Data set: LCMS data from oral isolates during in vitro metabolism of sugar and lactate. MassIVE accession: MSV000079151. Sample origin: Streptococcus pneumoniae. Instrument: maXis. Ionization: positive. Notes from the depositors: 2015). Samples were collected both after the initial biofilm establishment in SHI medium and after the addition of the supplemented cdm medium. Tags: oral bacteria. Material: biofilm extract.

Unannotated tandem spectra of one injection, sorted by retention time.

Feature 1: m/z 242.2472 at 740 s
# Product m/z	int %
95.085	8
111.080	5
151.992	4
159.988	6
174.083	9
203.142	9
211.123	7
224.242	8
240.193	16
242.248	100

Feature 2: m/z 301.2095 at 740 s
# Product m/z	int %
110.099	8
113.131	8
123.118	9
179.140	9
231.830	9
239.237	6
240.245	7
257.245	6
258.257	16
276.258	7
280.745	9
298.140	5
301.209	100

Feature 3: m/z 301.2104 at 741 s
# Product m/z	int %
92.056	8
96.089	6
109.101	6
185.883	4
200.114	5
240.227	8
241.226	3
250.079	5
257.115	7
257.244	7
258.250	23
258.284	9
258.854	3
273.121	6
276.007	7
276.261	7
286.153	4
299.144	6
299.234	7
301.210	100

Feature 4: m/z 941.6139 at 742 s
# Product m/z	int %
226.950	12
288.153	13
301.203	25
339.288	9
382.196	15
408.922	13
443.248	10
497.315	11
506.189	11
517.215	10
523.316	11
534.042	10
559.506	16
599.471	10
629.120	10
644.609	11
658.615	10
660.338	13
661.363	11
685.384	22
686.401	10
686.475	12
779.570	12
780.589	14
867.016	10
926.639	15
937.229	10
941.616	100

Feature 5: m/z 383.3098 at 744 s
# Product m/z	int %
110.971	14
200.929	8
249.900	13
252.891	6
268.983	6
273.177	9
301.209	13
313.207	9
316.023	7
324.313	11
331.217	15
337.177	6
341.124	11
358.235	9
367.237	10
381.243	5
383.313	100

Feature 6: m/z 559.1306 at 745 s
# Product m/z	int %
132.982	10
173.078	56
174.081	25
282.278	10
288.928	10
295.925	8
301.210	12
353.325	9
357.836	12
388.329	7
421.911	10
424.298	6
431.295	12
490.863	11
491.137	10
513.875	8
518.555	9
520.088	10
538.374	12
554.091	8
556.399	12
557.324	7
557.363	10
559.135	100

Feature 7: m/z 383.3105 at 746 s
# Product m/z	int %
134.096	10
184.980	13
195.131	11
216.914	8
280.875	12
299.951	13
303.172	8
332.214	6
332.936	11
353.183	11
355.213	6
360.253	11
373.761	13
381.180	3
381.277	9
383.311	100

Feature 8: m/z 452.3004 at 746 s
# Product m/z	int %
127.037	13
135.003	13
175.082	10
185.132	11
226.186	7
228.265	11
248.025	9
269.963	9
270.307	13
315.005	8
341.227	8
383.918	7
413.293	7
414.260	7
416.248	14
450.222	10
452.305	100

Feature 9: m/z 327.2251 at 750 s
# Product m/z	int %
109.101	11
121.103	9
127.154	8
129.123	9
151.149	6
181.159	11
189.044	9
205.197	8
210.193	5
234.078	11
234.983	6
271.237	7
278.094	8
283.312	7
284.293	18
285.290	11
286.313	25
287.309	5
288.316	9
288.928	9
302.306	9
303.027	6
303.273	10
325.239	5
327.227	100

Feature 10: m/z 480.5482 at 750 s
# Product m/z	int %
107.971	7
142.053	14
156.999	7
173.079	9
175.035	10
193.085	8
205.993	10
211.034	7
217.102	8
226.956	7
228.271	8
242.284	11
246.941	7
256.302	9
270.323	7
284.298	11
317.281	10
324.360	6
343.241	11
381.317	10
381.729	8
386.277	6
395.231	7
397.343	9
440.165	7
441.323	14
478.312	9
480.549	100

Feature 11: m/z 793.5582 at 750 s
# Product m/z	int %
150.125	7
158.970	7
184.071	15
195.003	9
265.246	7
269.087	9
292.198	5
327.221	10
398.184	7
412.201	5
422.970	7
451.228	7
455.890	5
508.579	5
536.575	5
571.513	6
603.513	5
617.518	6
628.586	7
665.447	8
725.535	5
730.357	5
775.532	10
789.674	6
790.566	7
790.627	12
791.629	8
793.568	100

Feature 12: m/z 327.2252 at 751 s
# Product m/z	int %
112.121	5
123.113	6
135.119	8
149.132	5
165.164	7
170.197	6
172.142	7
184.212	5
186.187	7
206.199	4
212.206	7
248.141	6
248.241	5
266.250	6
269.146	6
283.168	6
283.268	5
284.264	9
284.296	7
286.310	23
287.313	4
311.230	3
325.210	4
327.228	100

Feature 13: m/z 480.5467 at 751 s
# Product m/z	int %
107.967	11
179.068	9
184.887	8
216.923	7
228.262	7
261.129	11
270.316	8
296.901	10
338.376	9
339.226	6
354.306	6
397.144	7
414.147	7
424.162	11
439.120	7
440.173	10
441.226	16
441.306	10
444.867	4
452.247	4
453.073	7
466.520	6
471.070	5
477.046	6
480.550	100

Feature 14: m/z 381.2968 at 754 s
# Product m/z	int %
184.891	7
297.275	11
331.217	10
338.834	9
339.960	6
348.330	6
362.243	8
365.234	6
366.361	8
369.996	9
377.414	6
379.175	8
381.294	100

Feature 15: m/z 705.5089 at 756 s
# Product m/z	int %
131.000	13
167.145	11
173.078	16
184.075	61
185.078	12
226.951	15
247.013	11
265.246	20
287.984	12
345.102	13
348.285	17
391.843	11
399.192	12
401.260	13
495.571	11
510.951	12
561.405	12
563.540	43
564.543	33
565.548	11
567.495	11
620.890	16
659.198	12
662.314	12
665.164	12
670.467	12
670.946	14
705.512	100

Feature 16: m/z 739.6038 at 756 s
# Product m/z	int %
107.969	11
129.991	10
135.002	13
184.070	20
185.083	10
186.075	11
378.272	9
381.295	100
382.298	49
383.303	11
424.826	9
451.156	10
462.899	10
464.909	9
465.918	10
481.385	13
540.792	10
554.475	11
556.501	18
559.498	15
574.901	12
621.421	10
651.764	13
659.086	15
677.447	10
682.528	13
736.489	16
736.597	13

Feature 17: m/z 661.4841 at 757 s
# Product m/z	int %
135.001	8
264.267	6
281.249	6
301.224	9
320.857	6
336.928	5
353.291	6
362.921	5
374.827	5
416.325	7
426.864	8
495.575	8
510.272	5
523.885	5
524.792	6
526.923	6
527.234	6
537.359	5
590.548	5
592.964	7
622.344	5
625.461	6
626.427	5
658.636	6
659.515	5
659.602	5
659.980	5
661.483	100

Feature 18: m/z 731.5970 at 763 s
# Product m/z	int %
98.103	7
98.982	6
104.102	6
111.116	8
138.911	6
166.104	7
184.073	100
185.076	8
208.888	6
226.953	6
261.145	8
264.261	6
270.968	9
306.292	7
308.305	9
321.863	6
343.905	6
374.281	10
462.869	7
516.875	7
522.528	8
523.416	6
587.534	8
589.562	24
590.556	21
675.330	7
727.541	11
731.599	29

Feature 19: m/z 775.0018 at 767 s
# Product m/z	int %
134.996	22
158.962	29
174.953	22
184.069	30
200.959	32
217.102	26
218.921	28
226.950	20
244.982	34
268.937	22
270.981	35
292.215	28
327.050	28
341.017	22
361.076	30
368.879	21
437.209	27
442.368	21
465.222	25
466.291	28
475.872	27
563.216	24
569.326	22
587.548	25
600.816	23
739.556	22
754.586	28
775.000	100

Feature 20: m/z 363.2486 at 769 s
# Product m/z	int %
158.966	17
168.863	9
184.075	6
210.901	6
226.952	12
251.127	12
252.116	5
253.131	8
264.268	14
276.907	5
296.911	7
319.059	5
363.250	100

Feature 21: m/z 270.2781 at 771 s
# Product m/z	int %
173.980	9
201.135	13
270.279	100

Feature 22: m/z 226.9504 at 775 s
# Product m/z	int %
142.169	67
158.966	100
166.163	85
167.077	82
184.212	82
193.153	75
225.146	92

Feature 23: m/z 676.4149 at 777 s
# Product m/z	int %
200.954	25
226.959	8
270.979	12
334.300	11
336.132	8
336.928	11
365.881	10
394.346	8
404.911	9
406.963	9
411.984	11
423.844	11
472.890	9
480.575	9
523.395	9
535.509	11
598.835	11
635.558	9
640.898	9
642.430	100
642.769	11
642.931	46
643.427	52
643.937	26
645.941	9
653.928	10
659.456	11
676.420	10

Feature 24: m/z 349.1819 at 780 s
# Product m/z	int %
98.983	4
104.104	5
164.143	4
184.075	16
208.928	5
224.167	6
225.095	4
264.275	4
306.274	4
337.158	4
345.949	3
347.171	4
347.220	5
347.260	4
347.325	5
349.183	100

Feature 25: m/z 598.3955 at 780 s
# Product m/z	int %
124.078	2
128.960	2
190.928	2
201.123	2
223.950	2
234.889	2
238.972	2
310.009	2
310.833	2
336.194	2
336.935	2
385.353	2
417.833	2
435.812	1
452.497	2
462.869	3
462.971	2
475.777	2
556.783	1
568.159	2
568.980	2
579.213	2
587.409	2
587.895	2
595.909	2
595.943	2
596.332	2
598.398	100

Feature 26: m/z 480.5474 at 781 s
# Product m/z	int %
148.933	7
171.000	5
189.011	8
192.924	6
200.962	7
218.912	7
226.955	7
228.268	6
243.243	9
254.279	7
284.905	8
287.967	7
296.908	7
300.937	5
410.328	6
425.249	6
430.101	6
438.463	5
445.118	6
462.483	5
477.498	4
478.229	7
478.320	7
478.538	5
479.012	11
480.550	100

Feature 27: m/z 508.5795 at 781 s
# Product m/z	int %
132.985	6
135.003	7
141.120	5
157.123	7
167.065	9
173.094	4
243.945	8
254.244	6
270.312	7
270.974	4
296.874	7
302.933	5
343.185	4
367.073	5
381.336	4
382.830	4
391.024	8
399.790	5
420.783	6
437.230	3
441.870	4
454.837	8
505.509	8
506.346	7
506.422	5
506.554	8
508.580	100

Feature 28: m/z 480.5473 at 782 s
# Product m/z	int %
133.971	4
148.935	8
155.139	7
173.079	21
189.016	7
195.120	6
197.977	6
217.104	11
218.109	13
242.278	7
256.305	8
257.306	5
258.937	8
329.173	7
343.148	6
347.910	7
369.242	6
381.325	8
391.024	5
434.388	7
436.481	4
441.298	5
445.383	6
461.350	6
476.911	5
477.685	5
478.425	7
480.552	100

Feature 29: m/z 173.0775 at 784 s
# Product m/z	int %
128.141	5
135.107	12
144.079	6
151.943	10
159.088	9
173.078	100

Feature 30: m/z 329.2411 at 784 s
# Product m/z	int %
95.083	4
125.133	9
261.129	7
268.265	7
268.298	5
283.181	6
284.298	10
285.114	9
285.272	16
286.284	7
286.309	19
287.316	8
304.289	7
311.107	9
327.177	7
327.235	22
327.367	6
329.239	100

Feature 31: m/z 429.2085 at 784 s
# Product m/z	int %
135.105	7
150.141	8
158.964	7
160.013	8
186.054	6
195.139	9
204.959	9
220.047	6
226.947	46
232.895	6
294.936	9
311.296	5
317.089	16
330.243	6
340.213	4
361.258	6
362.212	7
362.352	6
363.069	5
383.231	8
386.339	6
388.662	7
389.286	4
390.017	7
410.122	5
427.298	13
427.369	5
429.209	100

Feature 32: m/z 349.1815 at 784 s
# Product m/z	int %
184.073	6
264.268	6
291.158	3
300.806	4
307.254	4
309.200	5
343.281	6
346.760	6
347.153	4
347.227	4
349.181	100

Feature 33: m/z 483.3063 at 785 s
# Product m/z	int %
155.139	13
164.993	11
189.016	13
189.054	8
195.142	15
199.090	8
216.926	9
219.183	11
260.920	9
272.319	9
329.172	10
329.798	10
330.167	13
343.041	11
344.144	10
351.143	9
392.970	9
402.228	10
416.946	9
417.409	9
423.351	11
441.138	9
447.414	13
480.359	12
480.446	9
480.545	81
481.550	44
483.307	100

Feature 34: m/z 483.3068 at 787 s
# Product m/z	int %
134.999	10
136.943	11
142.953	11
152.072	12
155.142	13
168.958	17
171.003	11
216.920	10
223.211	13
226.949	13
242.286	17
329.165	13
360.256	12
365.800	10
372.895	11
413.001	15
416.279	12
425.408	12
442.367	12
444.811	12
464.509	12
480.497	10
480.550	100
481.310	17
481.361	14
481.502	14
481.554	39
483.307	85

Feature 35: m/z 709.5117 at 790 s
# Product m/z	int %
95.086	16
149.020	14
167.175	13
184.074	34
185.072	25
200.955	17
216.931	13
226.884	16
226.952	16
362.905	15
383.143	15
437.879	15
439.202	37
453.013	13
495.264	100
496.267	45
497.267	17
551.323	89
552.329	40
560.395	13
607.387	33
663.451	95
664.461	50
665.468	13
687.129	13
706.707	14
707.481	24
709.514	51

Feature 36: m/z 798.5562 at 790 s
# Product m/z	int %
106.064	6
120.082	5
121.088	6
136.075	6
136.111	100
137.115	16
138.091	7
142.975	7
148.937	6
150.131	6
158.959	6
184.074	7
198.131	6
216.929	6
226.952	12
252.878	6
257.961	6
276.916	6
362.924	6
466.330	6
488.792	7
533.430	5
542.495	6
585.663	6
613.611	6
686.458	6
726.561	7
794.575	9

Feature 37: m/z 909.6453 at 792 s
# Product m/z	int %
90.977	6
216.920	10
226.953	18
232.898	5
247.124	7
265.953	5
270.971	5
310.921	6
378.919	5
422.875	5
430.898	5
448.842	7
462.869	6
481.896	6
506.861	5
604.330	5
606.886	5
634.858	5
647.483	6
654.614	7
685.422	8
707.471	5
776.819	5
778.561	5
906.029	6
906.479	5
907.762	5
909.649	100

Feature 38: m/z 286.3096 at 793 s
# Product m/z	int %
111.860	4
117.085	6
182.891	3
213.161	4
217.103	6
219.988	6
239.181	4
245.215	4
248.244	4
268.305	6
269.117	5
284.150	5
284.296	15
286.310	100

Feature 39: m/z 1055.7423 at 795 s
# Product m/z	int %
208.908	4
217.102	3
226.949	3
228.957	4
336.946	4
352.891	3
352.917	3
359.770	3
360.309	3
380.816	3
383.972	3
393.298	67
394.300	20
396.230	4
472.906	3
685.436	100
686.439	33
687.442	12
687.665	3
688.425	5
689.430	3
703.440	4
716.941	3
720.211	3
726.565	4
838.522	3
1019.737	3
1055.747	14

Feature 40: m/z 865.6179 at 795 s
# Product m/z	int %
146.982	12
150.127	31
189.011	12
201.118	13
204.175	11
216.911	10
317.202	11
353.010	12
362.936	13
393.298	47
394.307	15
452.374	10
467.100	10
489.321	10
495.298	70
495.553	12
496.305	22
524.332	12
531.328	12
542.515	11
558.889	13
566.888	10
725.557	10
725.610	10
729.169	10
794.665	14
863.554	16
865.620	100

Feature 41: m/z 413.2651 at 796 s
# Product m/z	int %
105.087	3
109.105	3
136.118	5
152.156	3
158.973	5
184.075	6
189.009	8
190.019	6
196.078	5
218.917	6
262.914	4
267.259	5
301.152	4
324.952	4
338.325	5
406.391	3
409.982	5
410.232	5
410.377	5
410.470	18
411.224	3
411.277	4
411.347	5
411.478	6
413.266	100

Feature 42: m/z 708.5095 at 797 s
# Product m/z	int %
146.977	6
184.072	16
185.075	6
186.076	7
226.957	6
327.082	5
363.168	7
383.111	7
383.143	12
387.228	5
439.203	25
440.205	9
441.209	6
495.265	94
495.456	5
496.267	46
497.275	8
551.327	69
552.327	25
607.391	15
607.439	5
608.391	8
663.453	100
664.454	19
665.465	17
682.690	5
705.580	5
708.512	52

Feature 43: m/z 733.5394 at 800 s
# Product m/z	int %
109.099	12
125.002	14
150.127	88
151.135	12
158.966	14
171.105	11
184.075	23
193.085	10
200.952	15
226.951	23
337.184	10
362.925	10
374.847	9
392.852	13
398.947	10
430.921	12
470.232	9
563.500	11
591.566	18
667.872	11
688.470	13
691.893	10
698.957	11
729.545	11
731.196	14
731.487	12
731.592	26
733.541	100

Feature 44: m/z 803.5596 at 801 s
# Product m/z	int %
135.005	10
136.113	100
137.118	11
138.126	14
139.089	13
150.127	15
151.141	11
154.087	11
200.952	23
217.103	22
226.946	17
232.133	12
269.875	12
270.981	11
411.466	11
498.900	10
521.302	20
522.337	10
588.346	10
596.847	10
601.412	11
634.878	10
665.482	11
759.860	11
762.655	11
769.613	11
800.774	12
803.563	63

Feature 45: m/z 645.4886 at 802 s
# Product m/z	int %
135.000	7
173.076	4
200.960	3
226.953	8
295.220	3
320.868	3
343.226	4
372.950	5
412.848	4
474.186	4
545.384	3
566.888	3
578.524	3
583.869	3
600.783	4
600.934	3
601.100	3
603.464	3
608.423	4
608.888	3
624.904	3
627.429	3
641.334	3
642.585	3
643.226	4
643.420	4
643.584	5
645.491	100

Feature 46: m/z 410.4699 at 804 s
# Product m/z	int %
173.073	5
184.076	24
186.084	15
216.932	10
226.938	9
273.187	8
275.138	6
277.928	7
285.834	6
287.168	9
296.901	6
342.769	7
344.134	8
345.905	7
349.772	5
352.330	7
364.158	7
371.333	9
381.193	8
390.851	7
393.342	5
408.364	9
410.471	100

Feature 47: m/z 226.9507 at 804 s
# Product m/z	int %
111.083	96
111.116	39
114.957	60
125.961	74
139.985	81
140.051	60
143.957	46
155.968	53
158.098	73
158.962	83
160.956	61
169.078	61
181.074	81
183.088	57
184.980	57
225.134	100
225.223	51

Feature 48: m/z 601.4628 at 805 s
# Product m/z	int %
130.982	3
135.005	5
151.134	4
173.073	3
184.891	4
187.081	4
188.984	4
200.951	3
216.920	4
226.954	9
270.840	3
270.972	7
294.943	4
311.300	6
328.894	5
341.367	3
372.827	3
384.000	4
394.884	4
396.942	3
401.950	3
404.932	4
462.869	3
519.830	4
530.851	3
568.871	3
599.354	3
601.464	100

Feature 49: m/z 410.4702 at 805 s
# Product m/z	int %
173.076	10
175.058	14
184.069	12
193.079	6
206.905	11
219.897	13
242.288	5
264.268	13
265.268	9
285.262	8
291.732	18
345.124	11
364.903	6
371.230	12
399.337	11
400.869	12
408.243	7
410.471	100

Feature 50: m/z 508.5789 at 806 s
# Product m/z	int %
226.947	6
238.231	4
239.964	5
242.936	4
248.888	4
254.278	5
256.275	3
256.297	8
271.322	3
284.281	4
284.334	5
306.170	4
312.833	4
330.823	6
342.217	4
375.888	4
381.290	4
382.336	3
440.959	5
441.293	4
463.400	4
466.533	4
483.230	4
504.749	4
505.563	5
506.499	4
506.571	10
508.581	100

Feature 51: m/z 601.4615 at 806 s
# Product m/z	int %
135.005	14
150.123	12
185.886	12
200.952	27
216.926	12
226.953	25
234.901	11
254.886	12
270.981	12
287.151	11
296.902	14
299.155	14
320.861	13
328.308	12
328.901	12
336.936	12
341.724	16
372.923	12
396.922	11
398.800	11
404.912	14
420.833	14
430.909	14
532.540	12
543.434	12
599.365	11
599.618	13
601.469	100
